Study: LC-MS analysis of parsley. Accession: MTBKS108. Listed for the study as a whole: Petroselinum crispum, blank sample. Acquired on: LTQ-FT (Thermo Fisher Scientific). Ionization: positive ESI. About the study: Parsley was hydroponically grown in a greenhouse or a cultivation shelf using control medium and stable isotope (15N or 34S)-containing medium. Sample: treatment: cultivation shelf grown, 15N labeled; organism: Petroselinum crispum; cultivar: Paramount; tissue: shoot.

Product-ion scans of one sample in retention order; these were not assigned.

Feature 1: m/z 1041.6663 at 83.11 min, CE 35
peak	mass/charge	abundance
1	625.3882	0.07
2	535.5581	0.06
3	521.4556	1.00
4	520.8176	0.13
5	503.4177	0.43

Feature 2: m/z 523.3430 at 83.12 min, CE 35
peak	mass/charge	abundance
1	505.4268	0.38
2	504.3870	1.00
3	186.0985	0.07
4	185.0368	0.31

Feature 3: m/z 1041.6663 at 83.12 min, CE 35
peak	mass/charge	abundance
1	625.2910	0.07
2	535.4146	0.07
3	522.3801	0.14
4	521.4053	1.00
5	504.4588	0.05
6	503.3807	0.33

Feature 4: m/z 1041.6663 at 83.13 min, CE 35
peak	mass/charge	abundance
1	626.4216	0.10
2	625.3502	0.06
3	536.4962	0.09
4	535.4221	0.07
5	523.4160	0.11
6	522.4301	1.00
7	521.3932	0.94
8	505.4268	0.04
9	504.3919	0.35
10	503.4343	0.30

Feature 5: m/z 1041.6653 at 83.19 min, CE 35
peak	mass/charge	abundance
1	625.3590	0.09
2	535.4819	0.08
3	522.4597	0.20
4	521.3785	1.00
5	504.4049	0.06
6	503.3899	0.38

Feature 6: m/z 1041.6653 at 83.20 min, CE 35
peak	mass/charge	abundance
1	626.3086	0.15
2	625.3041	0.07
3	536.4326	0.06
4	535.4666	0.05
5	523.4868	0.11
6	522.4092	1.00
7	521.3727	0.99
8	505.5591	0.05
9	504.4815	0.38
10	503.4397	0.40

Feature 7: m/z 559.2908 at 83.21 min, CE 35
peak	mass/charge	abundance
1	541.4597	0.18
2	540.5380	0.11
3	529.1818	0.04
4	522.9529	0.04
5	513.4262	0.03
6	499.2405	1.00
7	443.2623	0.04
8	200.9681	0.05

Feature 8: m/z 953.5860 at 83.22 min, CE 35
peak	mass/charge	abundance
1	935.7047	0.32
2	934.9514	0.25
3	920.8170	1.00
4	909.8364	0.13
5	897.9247	0.20
6	891.9626	0.68
7	890.8245	0.09
8	879.9359	0.20
9	858.8685	0.21
10	853.7546	0.14
11	835.6253	0.12
12	794.4786	0.70
13	791.8702	0.26
14	788.4636	0.20
15	767.9714	0.17
16	765.8061	0.10
17	734.2699	0.14
18	733.5524	0.26
19	727.5454	0.21
20	717.9219	0.45
21	712.5596	0.31
22	685.3112	0.38
23	681.6873	0.17
24	667.5206	0.11
25	617.2443	0.26
26	611.4522	0.21
27	591.4286	0.33
28	579.5587	0.10
29	559.6578	0.28
30	555.0042	0.26
31	522.4339	0.23
32	503.5783	0.18
33	492.4085	0.10
34	483.5558	0.52
35	438.2935	0.08

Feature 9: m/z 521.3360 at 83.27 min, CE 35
peak	mass/charge	abundance
1	503.3580	1.00
2	185.0997	0.27

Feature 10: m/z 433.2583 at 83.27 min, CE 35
peak	mass/charge	abundance
1	415.0170	0.22
2	269.0049	0.34
3	251.1321	1.00
4	233.0852	0.24
5	215.1226	0.25
6	165.1028	0.03
7	146.9523	0.09

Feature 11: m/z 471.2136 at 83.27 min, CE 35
peak	mass/charge	abundance
1	453.3470	0.12
2	452.5251	0.07
3	446.7744	0.03
4	430.1423	0.17
5	425.2831	0.04
6	415.4135	0.05
7	323.9513	0.03
8	307.2682	1.00
9	271.1844	0.03
10	218.0037	0.10
11	217.2302	0.03

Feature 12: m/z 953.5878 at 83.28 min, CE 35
peak	mass/charge	abundance
1	945.0034	0.33
2	936.7674	0.39
3	935.9050	0.69
4	927.7372	0.23
5	922.7299	0.12
6	918.6832	0.43
7	910.5627	0.18
8	877.2964	0.08
9	874.0219	0.29
10	868.8470	0.25
11	863.9644	0.15
12	840.5286	0.11
13	820.7529	0.16
14	798.8251	0.29
15	795.2904	0.62
16	759.3243	1.00
17	729.2614	0.23
18	701.8426	0.11
19	670.7476	0.14
20	656.6345	0.55
21	640.8511	0.20
22	605.6312	0.20
23	562.7388	0.20
24	521.5702	0.51
25	499.0627	0.34
26	469.2070	0.16
27	465.8528	0.06
28	439.3490	0.18
29	432.4419	0.45
30	371.2690	0.09
31	337.2709	0.20
32	312.7130	0.29

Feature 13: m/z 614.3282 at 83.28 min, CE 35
peak	mass/charge	abundance
1	605.6819	0.07
2	597.5248	0.24
3	596.5020	0.33
4	595.5532	1.00
5	591.7897	0.07
6	584.0251	0.07
7	581.6385	0.06
8	578.6028	0.07
9	577.3655	0.13
10	573.2493	0.12
11	570.2299	0.10
12	569.3134	0.07
13	568.4079	0.10
14	567.5057	0.09
15	566.0552	0.07
16	562.8218	0.06
17	555.3879	0.14
18	553.3822	0.07
19	540.4365	0.11
20	515.1683	0.15
21	504.4849	0.06
22	489.4017	0.06
23	484.0726	0.06
24	464.1180	0.06
25	454.5052	0.07
26	450.1509	0.11
27	425.4392	0.06
28	415.1736	0.06
29	367.6600	0.09
30	363.1949	0.06
31	337.2500	0.08
32	321.1842	0.06
33	306.3256	0.16
34	295.2720	0.10
35	257.0734	0.10
36	203.2579	0.06

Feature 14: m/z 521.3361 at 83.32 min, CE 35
peak	mass/charge	abundance
1	503.4244	1.00
2	185.0670	0.27

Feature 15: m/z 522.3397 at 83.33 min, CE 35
peak	mass/charge	abundance
1	504.4252	0.52
2	503.4368	1.00
3	186.0716	0.04
4	185.0232	0.42

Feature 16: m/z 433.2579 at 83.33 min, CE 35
peak	mass/charge	abundance
1	415.1435	0.17
2	269.0456	0.35
3	251.1193	1.00
4	233.2221	0.29
5	215.2167	0.24
6	147.0471	0.08

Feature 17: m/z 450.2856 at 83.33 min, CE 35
peak	mass/charge	abundance
1	433.0284	1.00
2	432.3842	0.19
3	431.4062	0.09
4	268.9721	0.06
5	251.1099	0.05

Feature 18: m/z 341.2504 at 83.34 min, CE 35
peak	mass/charge	abundance
1	323.2469	1.00
2	305.2780	0.03
3	247.2772	0.05
4	149.0752	0.03
5	135.1328	0.05
6	120.9764	0.04

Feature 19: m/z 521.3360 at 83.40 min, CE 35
peak	mass/charge	abundance
1	503.3884	1.00
2	185.0862	0.30

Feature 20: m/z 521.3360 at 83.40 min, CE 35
peak	mass/charge	abundance
1	504.3988	0.43
2	503.4032	1.00
3	184.9793	0.43

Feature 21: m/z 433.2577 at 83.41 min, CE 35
peak	mass/charge	abundance
1	415.2362	0.21
2	269.0233	0.33
3	251.1331	1.00
4	233.1571	0.29
5	215.1701	0.25
6	146.9874	0.07

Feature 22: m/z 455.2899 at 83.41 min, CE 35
peak	mass/charge	abundance
1	437.2707	0.85
2	393.2182	0.05
3	313.3444	0.58
4	291.1992	1.00
5	186.9394	0.03

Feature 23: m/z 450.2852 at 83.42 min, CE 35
peak	mass/charge	abundance
1	432.9071	1.00
2	431.3936	0.12
3	337.3449	0.04
4	269.1610	0.04
5	251.1531	0.04

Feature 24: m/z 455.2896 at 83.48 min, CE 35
peak	mass/charge	abundance
1	437.1762	1.00
2	393.2127	0.04
3	313.3205	0.65
4	291.2238	0.55

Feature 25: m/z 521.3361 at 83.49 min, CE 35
peak	mass/charge	abundance
1	504.4088	0.46
2	503.4361	1.00
3	185.0142	0.39

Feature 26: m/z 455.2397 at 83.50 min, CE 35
peak	mass/charge	abundance
1	437.2374	1.00
2	393.2260	0.06
3	313.3209	0.85
4	291.2325	0.46

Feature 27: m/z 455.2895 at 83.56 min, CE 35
peak	mass/charge	abundance
1	437.1687	1.00
2	393.1536	0.05
3	313.2979	0.66
4	291.2997	0.16

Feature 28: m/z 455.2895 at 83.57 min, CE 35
peak	mass/charge	abundance
1	438.1939	0.21
2	437.2274	1.00
3	313.3523	0.48
4	292.2501	0.07
5	291.2300	0.46

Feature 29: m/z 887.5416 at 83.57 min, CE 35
peak	mass/charge	abundance
1	869.5218	1.00
2	868.7160	0.37
3	864.5816	0.23
4	859.6550	0.15
5	854.5571	0.12
6	845.7883	0.28
7	843.6613	0.29
8	842.4854	0.25
9	828.9484	0.13
10	827.8542	0.14
11	825.9778	0.17
12	797.4841	0.14
13	789.6476	0.15
14	753.5486	0.51
15	729.8556	0.22
16	726.5191	0.20
17	723.7507	0.27
18	722.6349	0.31
19	714.2921	0.59
20	705.0671	0.32
21	690.5291	0.31
22	685.7297	0.12
23	676.6749	0.28
24	672.5548	0.13
25	660.9704	0.31
26	594.3184	0.32
27	587.1508	0.13
28	560.6562	0.19
29	549.4883	0.20
30	539.5508	0.17
31	535.1996	0.16
32	479.2281	0.18
33	470.8217	0.23
34	455.3027	0.58
35	454.2985	0.30
36	398.2145	0.24

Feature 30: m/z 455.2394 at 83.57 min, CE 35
peak	mass/charge	abundance
1	437.1897	1.00
2	393.2486	0.06
3	313.2859	0.67
4	291.1442	0.15
